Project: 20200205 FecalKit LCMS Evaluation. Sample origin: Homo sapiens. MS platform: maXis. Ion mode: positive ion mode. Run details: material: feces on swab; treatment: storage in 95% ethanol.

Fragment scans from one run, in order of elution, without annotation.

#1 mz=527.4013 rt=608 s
<mass>82.9135 132.9986 147.0169 155.9629 161.0339 193.0656 209.0599 211.0681 216.9043 221.0863 235.1153 237.0978 256.1057 257.0937 269.1310 274.1335 283.2531 293.1672 313.0767 321.1252 353.1950 459.2174 499.1892 524.6032 525.2225 525.2629 525.3031 527.4059</mass>
<abundance>6 6 10 6 12 7 6 6 10 8 7 15 9 6 7 6 6 8 6 7 7 6 7 13 14 11 13 100</abundance>

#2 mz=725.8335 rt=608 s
<mass>80.9212 162.9697 165.0291 184.8682 197.0614 209.0674 233.1688 383.1764 395.2721 438.2531 498.9805 526.2615 581.0680 607.4000 667.5653 685.4396 686.4474 687.4451 699.0938 711.2210 722.2298 722.4865 723.4623 723.5200 723.5709 723.6579 723.7126 725.8303</mass>
<abundance>4 4 3 3 8 10 3 3 6 4 4 3 3 4 5 100 46 8 5 4 4 8 6 4 4 4 3 33</abundance>

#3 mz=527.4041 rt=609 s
<mass>80.9164 91.9535 121.0362 132.9998 133.0748 138.0376 147.0194 161.0358 183.0760 189.0738 193.0477 195.0862 197.0560 235.1100 291.0695 314.0582 381.1926 393.2590 425.3284 430.1443 451.2305 524.1649 524.3148 524.6174 525.1975 525.2911 525.5074 527.4005</mass>
<abundance>6 7 5 5 4 4 11 6 3 4 3 5 3 7 4 5 3 4 6 4 4 4 4 9 4 13 4 100</abundance>

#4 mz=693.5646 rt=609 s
<mass>99.0507 135.0935 202.2068 205.0624 221.1810 255.1927 294.6888 364.3268 414.2866 429.2403 458.3312 463.3459 464.3511 526.9728 527.3965 625.5144 626.5393 631.4673 633.5037 637.1366 676.5749 681.8438 690.4497 691.2035 691.3973 691.4775 691.5554 693.5627</mass>
<abundance>3 3 4 3 3 3 3 3 5 4 3 3 3 4 8 3 6 4 4 3 5 3 4 3 5 5 7 100</abundance>

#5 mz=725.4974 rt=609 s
<mass>160.9646 179.0442 193.0704 229.0696 351.7070 367.1703 385.7981 397.1753 425.2690 458.7996 461.2771 509.9387 591.4363 609.3990 662.5222 666.4935 685.4383 686.4357 687.4413 710.5613 721.7173 721.9696 722.2461 722.5135 722.9802 723.4751 723.5157 725.4936</mass>
<abundance>4 6 5 4 3 5 4 4 4 4 4 5 4 5 5 4 100 26 8 4 4 5 11 4 4 9 7 64</abundance>

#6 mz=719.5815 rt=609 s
<mass>99.0518 195.1314 268.1775 277.0900 305.8595 329.1413 331.1972 357.2645 438.2900 460.2730 494.7882 495.2655 513.3174 527.4113 621.4255 658.6356 664.4239 698.5858 716.4757 716.5190 716.5765 716.6451 717.3942 717.4741 717.5727 717.7253 717.9853 719.5845</mass>
<abundance>16 8 9 8 13 13 8 9 9 11 8 9 8 9 10 9 8 10 8 21 8 12 8 27 11 22 23 100</abundance>

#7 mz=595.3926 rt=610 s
<mass>111.0543 146.9835 147.0240 159.0163 165.0788 181.0645 192.0145 199.0648 235.0787 242.8945 253.1289 269.0822 273.0848 279.1430 289.0096 302.2799 303.2214 308.1420 335.1707 340.2944 459.1974 475.2581 527.3911 528.4076 530.4200 592.6011 593.3100 595.3862</mass>
<abundance>20 18 11 11 11 27 13 11 10 10 11 12 11 17 11 11 11 11 11 11 20 11 100 16 14 11 11 47</abundance>

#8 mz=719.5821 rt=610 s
<mass>115.0496 147.0168 179.0926 189.0718 197.0580 329.0738 371.2357 399.1929 438.2757 439.2048 463.3463 505.3329 517.2928 528.3857 595.4157 616.7125 635.4254 685.4635 705.6107 716.5237 716.5863 716.7180 717.4731 717.5717 717.6227 717.7272 717.9858 719.5848</mass>
<abundance>20 13 12 10 16 11 10 13 18 13 10 11 13 11 11 11 10 11 11 32 15 12 24 16 10 19 40 100</abundance>

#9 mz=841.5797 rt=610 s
<mass>123.0173 206.1208 216.9107 247.0384 286.9706 291.0530 419.2420 420.2456 441.3141 469.5339 679.5259 680.5306 695.9528 701.4954 703.5195 725.5161 728.5303 808.9721 823.5505 823.8034 824.0584 824.2961 824.5653 837.5305 838.6961 839.4133 839.5019 841.5757</mass>
<abundance>8 6 7 8 6 6 12 9 7 6 14 6 7 6 7 6 7 6 14 16 7 11 12 7 8 7 6 100</abundance>

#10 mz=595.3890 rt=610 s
<mass>80.9177 90.9469 102.9834 132.9620 179.0436 189.0376 217.1038 225.0838 227.1602 233.2107 252.1155 253.0879 261.1322 261.1687 307.1365 308.1189 343.1685 365.1856 408.2346 427.2211 477.2489 527.4050 528.4094 557.5002 574.4506 586.3591 592.3131 593.3749</mass>
<abundance>12 17 12 12 13 12 17 11 11 11 11 10 14 10 11 11 11 11 12 12 12 100 32 11 12 21 18 14</abundance>

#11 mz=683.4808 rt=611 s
<mass>80.9151 123.0186 149.1090 163.0503 188.9815 197.0581 237.0974 256.0540 281.0867 307.1395 361.1773 362.9769 369.1844 415.1913 439.1933 610.0657 615.4932 667.4509 680.5445 680.5948 681.3086 681.3581 681.4474 681.5387 681.5947 681.6521 681.8093 683.4778</mass>
<abundance>64 39 32 45 30 34 63 34 30 39 43 31 56 38 47 32 34 43 69 54 63 50 63 54 63 54 34 100</abundance>

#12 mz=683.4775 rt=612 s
<mass>80.9162 82.9145 90.9495 209.0612 217.0605 221.0988 277.8322 293.1777 295.1731 323.1351 383.1620 399.1939 503.3135 524.4062 527.4074 615.4299 615.4990 617.4949 679.5388 680.5346 680.5966 680.6315 681.3614 681.4064 681.4568 681.5387 681.5952 683.4852</mass>
<abundance>39 23 14 20 15 15 12 12 12 16 14 12 12 13 19 16 32 16 22 23 12 13 25 19 20 29 36 100</abundance>

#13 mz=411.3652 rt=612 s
<mass>121.0348 123.0164 123.0555 124.0603 150.0430 152.0558 187.1010 195.0439 196.0899 209.0582 219.1241 222.1058 226.9292 237.0930 255.0752 279.1404 295.1395 295.1819 307.1449 317.1963 343.1726 350.8640 351.1559 355.1349 396.3396 409.1677 409.2147 411.3683</mass>
<abundance>13 23 14 17 12 11 53 17 11 15 15 11 13 18 11 23 27 11 12 11 15 12 23 13 11 24 61 100</abundance>

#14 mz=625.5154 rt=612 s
<mass>99.0595 109.0755 123.0133 161.0037 174.9158 198.0607 207.0915 210.0713 231.0731 254.9024 288.9196 290.9132 291.9197 310.9194 329.9514 334.1621 393.9594 455.9798 515.3776 540.0022 558.4750 559.0094 569.3281 622.0287 623.0280 623.3182 623.3856 625.5247</mass>
<abundance>7 6 5 6 6 5 5 5 5 5 6 6 6 6 11 5 7 5 5 10 5 6 6 100 23 8 7 16</abundance>

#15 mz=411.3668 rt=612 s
<mass>80.9162 113.0349 123.0163 140.9605 179.0449 179.0827 186.0858 187.1036 193.0684 197.0260 200.1058 209.0600 209.0953 223.0388 223.0778 237.0981 238.0377 289.0760 293.1584 295.1313 324.1537 349.1904 351.1390 353.1900 409.2083 409.2593 409.3056 411.3685</mass>
<abundance>16 7 7 7 10 10 14 28 18 7 8 7 6 7 13 10 9 7 8 6 11 12 11 7 43 13 7 100</abundance>

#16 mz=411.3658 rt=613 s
<mass>90.9447 121.0356 126.9993 165.0680 179.0477 187.1046 193.0649 199.1003 207.0463 213.1241 215.0478 219.0782 234.0958 251.1138 251.1595 253.0955 265.0914 272.9340 289.0947 309.1539 324.0013 341.1443 343.2116 353.1944 409.1288 409.1764 409.2170 411.3672</mass>
<abundance>6 5 5 6 11 19 6 8 7 5 7 5 6 5 5 7 6 5 6 9 7 6 6 9 9 27 65 100</abundance>

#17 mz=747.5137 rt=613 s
<mass>305.1278 328.2260 417.2269 418.2408 419.2474 460.2771 527.3996 632.5107 692.5604 693.5613 701.4245 701.5124 702.5148 703.5179 703.5388 704.5282 711.2844 725.4888 725.8295 743.5350 743.6884 744.0208 744.2455 744.5162 745.3741 745.4970 745.5474 745.6039</mass>
<abundance>6 6 21 10 6 9 14 5 6 5 6 100 46 16 16 5 5 7 6 11 5 8 8 10 12 6 7 16</abundance>

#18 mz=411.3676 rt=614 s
<mass>90.9417 109.0719 113.0461 146.0590 170.0299 170.1360 174.0922 178.0853 183.0425 186.0943 187.1035 188.1071 197.1014 199.1116 200.1109 207.0869 209.0603 221.0963 223.0746 237.0936 239.0734 276.9382 297.1213 335.1804 393.2173 409.1490 409.2122 411.3665</mass>
<abundance>4 4 3 4 4 5 5 3 5 5 23 6 4 7 6 4 7 6 5 4 3 3 4 6 3 6 23 100</abundance>

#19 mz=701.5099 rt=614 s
<mass>123.0159 132.9957 146.8886 266.1569 325.1510 370.2248 381.1927 400.3621 417.2303 418.2386 419.2483 419.7900 465.3575 483.4329 527.4070 631.4701 641.5809 643.5553 671.3854 680.5948 682.6055 690.0703 698.6013 699.3910 699.5095 699.6104 699.9493 701.5151</mass>
<abundance>13 10 13 13 13 13 11 12 47 40 14 10 14 12 18 32 12 19 13 19 12 13 13 11 30 14 12 100</abundance>

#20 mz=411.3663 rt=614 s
<mass>123.0188 137.0343 171.0748 173.0895 174.0914 179.0500 181.0603 186.0972 187.1037 188.1055 190.1183 193.0614 194.0725 195.0586 209.0542 211.0690 227.1362 233.0295 239.0809 253.0917 259.1166 275.1407 352.1755 363.1653 396.3443 398.3605 409.2121 411.3665</mass>
<abundance>3 3 3 5 5 3 3 8 26 4 2 3 3 3 2 3 2 2 2 2 2 2 3 2 3 3 13 100</abundance>

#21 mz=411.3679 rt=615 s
<mass>120.0592 123.0149 139.0127 140.0834 153.0302 171.0733 172.0808 173.0839 174.0949 185.0931 186.0959 187.1023 188.1067 189.0744 199.1085 209.0562 223.0785 237.0917 239.0771 249.0975 262.1456 280.1223 353.1485 396.3501 399.1905 409.1733 409.2120 411.3655</mass>
<abundance>1 2 1 1 1 2 6 2 2 2 7 17 4 2 2 2 2 2 2 2 1 2 2 2 2 5 8 100</abundance>

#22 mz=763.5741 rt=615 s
<mass>80.9154 122.0695 164.0954 165.1070 217.1072 267.1049 281.1241 299.2519 327.1755 377.2256 449.1529 475.8213 481.3563 527.4089 530.2940 532.1113 627.3447 677.4964 701.5092 702.5162 703.3110 717.7997 760.5691 760.6420 761.4124 761.4585 761.6068 763.5748</mass>
<abundance>4 4 4 6 4 4 5 4 4 4 4 4 5 8 5 5 4 4 9 12 4 5 5 5 6 6 9 100</abundance>

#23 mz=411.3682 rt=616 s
<mass>109.0730 111.0889 123.0162 124.9961 137.0313 139.0447 172.0838 173.0899 174.0917 177.0678 179.0764 181.0650 183.0493 185.0885 186.0939 187.1031 195.0812 199.1037 200.1145 203.0862 213.1213 238.1124 309.2126 351.1213 378.2654 393.1082 409.2123 411.3671</mass>
<abundance>1 2 3 3 1 1 3 3 4 2 1 3 2 1 3 17 2 4 2 1 3 1 1 2 2 1 19 100</abundance>

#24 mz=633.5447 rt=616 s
<mass>121.0378 123.0161 125.0660 161.0729 181.0628 198.9845 223.0794 250.1737 283.2485 312.1664 317.2745 323.2493 329.1382 333.1735 333.2668 384.9390 391.1992 411.1924 412.1962 527.2859 533.3470 613.3521 630.5519 631.4144 631.4647 631.5280 631.5817 633.5438</mass>
<abundance>6 7 6 7 6 8 14 6 7 6 6 7 10 8 10 7 9 7 6 6 6 7 11 11 54 33 7 100</abundance>

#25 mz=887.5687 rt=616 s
<mass>81.0396 101.0658 244.1593 387.0789 413.9265 475.2067 521.2559 527.3937 539.2399 591.2461 609.2700 610.2531 610.2851 611.2785 716.5207 720.5633 724.4099 764.5777 816.5537 835.0512 883.4733 883.6130 884.1188 884.8265 885.2771 885.6379 885.9553 887.5683</mass>
<abundance>10 12 9 8 8 10 14 9 14 10 32 11 12 9 9 9 16 10 8 8 10 11 9 9 10 14 8 100</abundance>

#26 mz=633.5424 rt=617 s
<mass>119.0590 139.0197 160.1128 191.0454 195.0769 219.1988 235.9744 320.9520 323.2456 324.2550 329.1433 358.1828 453.1278 504.3178 559.2853 563.3434 569.4513 575.4713 625.8300 630.5992 630.6912 630.9193 631.2872 631.3365 631.4161 631.4731 631.5892 633.5425</mass>
<abundance>4 4 4 6 7 5 5 4 11 4 9 4 4 4 5 6 4 4 4 5 4 4 7 6 5 50 14 100</abundance>

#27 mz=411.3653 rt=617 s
<mass>120.0238 140.0157 171.0719 172.0937 173.0815 174.0937 185.0912 186.0968 187.1013 197.0579 199.1054 209.0573 237.0930 241.1803 251.0686 265.1222 267.1060 267.1522 283.0675 292.1529 309.1688 317.1949 335.1440 353.1499 396.3449 409.2079 409.2687 411.3680</mass>
<abundance>3 3 4 5 6 5 4 11 13 7 4 6 5 3 3 4 3 3 3 4 3 3 4 5 3 25 4 100</abundance>

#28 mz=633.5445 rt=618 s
<mass>123.0156 158.9473 178.0877 181.0602 193.0690 207.0094 251.0918 273.0526 292.7178 297.1217 319.1455 323.1286 323.2484 351.1737 387.1825 418.2022 461.1989 463.1451 496.8181 559.3851 575.3377 630.9691 631.2603 631.3185 631.4658 631.5144 631.5840 633.5446</mass>
<abundance>3 4 4 5 3 4 3 4 4 4 4 3 6 4 4 4 3 4 4 3 4 7 5 13 45 13 4 100</abundance>

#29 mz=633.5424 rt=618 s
<mass>119.0624 137.0336 153.1094 223.0781 253.1386 256.9338 261.0921 267.1037 297.1180 309.1979 323.2446 324.2511 383.3135 384.2060 391.2387 447.1110 477.0361 497.3495 534.3341 569.4627 630.4856 630.5560 631.2777 631.3179 631.3560 631.4634 631.5577 633.5434</mass>
<abundance>5 5 5 6 5 5 7 7 5 6 10 12 5 5 8 4 5 5 6 5 7 5 12 5 6 32 9 100</abundance>

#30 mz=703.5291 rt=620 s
<mass>215.0067 216.1492 237.0908 283.1012 325.1264 363.1653 397.1708 419.2452 420.2529 421.2448 632.4755 633.4761 633.5596 634.4515 634.4855 634.5741 635.4835 641.5067 643.5172 643.5532 683.4028 684.4514 689.4646 700.6358 701.4698 701.5223 701.8493 703.5225</mass>
<abundance>4 4 5 4 4 6 5 14 7 5 4 10 4 6 4 4 5 4 4 4 4 4 4 6 6 5 7 100</abundance>
